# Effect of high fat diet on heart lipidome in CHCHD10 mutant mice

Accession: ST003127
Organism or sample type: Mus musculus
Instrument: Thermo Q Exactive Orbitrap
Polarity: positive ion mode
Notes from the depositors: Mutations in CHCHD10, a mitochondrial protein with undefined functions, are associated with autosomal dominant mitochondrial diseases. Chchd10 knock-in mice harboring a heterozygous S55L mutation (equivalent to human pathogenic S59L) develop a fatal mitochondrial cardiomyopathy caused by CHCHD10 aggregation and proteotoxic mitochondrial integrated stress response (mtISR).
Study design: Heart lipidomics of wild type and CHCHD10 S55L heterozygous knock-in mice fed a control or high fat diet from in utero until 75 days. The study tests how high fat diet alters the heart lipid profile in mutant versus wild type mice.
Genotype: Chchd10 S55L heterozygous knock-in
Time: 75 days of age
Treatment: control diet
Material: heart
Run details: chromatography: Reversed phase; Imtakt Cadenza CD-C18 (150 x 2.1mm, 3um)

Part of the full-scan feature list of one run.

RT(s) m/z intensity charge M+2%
1418 550.5918 1.7e6 1 -
1418 884.7572 1.1e6 1 20
1418 830.7948 5.7e5 1 -
1418 946.9875 2.9e5 - -
1418 856.8117 2.6e5 - -
1418 899.7089 2.6e5 1 -
1418 857.8145 2.5e5 - -
1419 865.5528 2.2e6 1 12
1419 849.6935 5.6e5 1 -
1419 823.6780 5.0e5 1 -
1419 1022.8123 4.3e5 1 -
1419 529.4397 3.2e5 - -
1419 482.4047 3.2e5 - -
1419 797.6651 2.4e5 - -
1420 980.8626 6.6e5 1 -
1420 917.6998 3.4e5 - -
1420 766.7622 2.4e5 - -
1420 915.8187 2.0e5 - -
1421 754.6910 3.2e6 1 14
1421 901.7243 1.1e6 1 -
1421 997.8029 7.9e5 - -
1421 891.6829 2.1e5 - -
1421 543.4552 1.9e5 - -
1423 875.7088 7.7e5 1 -
1423 925.7233 5.4e5 1 -
1423 900.7779 4.8e5 - -
1423 722.7369 2.9e5 - -
1423 726.6960 2.8e5 1 -
1423 409.3824 2.7e5 - -
1423 1079.9435 2.7e5 1 -
1423 962.8179 2.3e5 1 -
1423 1033.0605 2.1e5 - -
1423 509.4564 2.1e5 - -
1424 951.7412 5.1e5 1 -
1424 1004.8633 2.5e5 1 -
1424 759.6448 2.0e5 - -
1424 1006.7046 1.9e5 - -
1425 426.4663 1.1e6 1 -
1425 369.3511 3.3e5 - -
1425 785.6618 2.9e5 - -
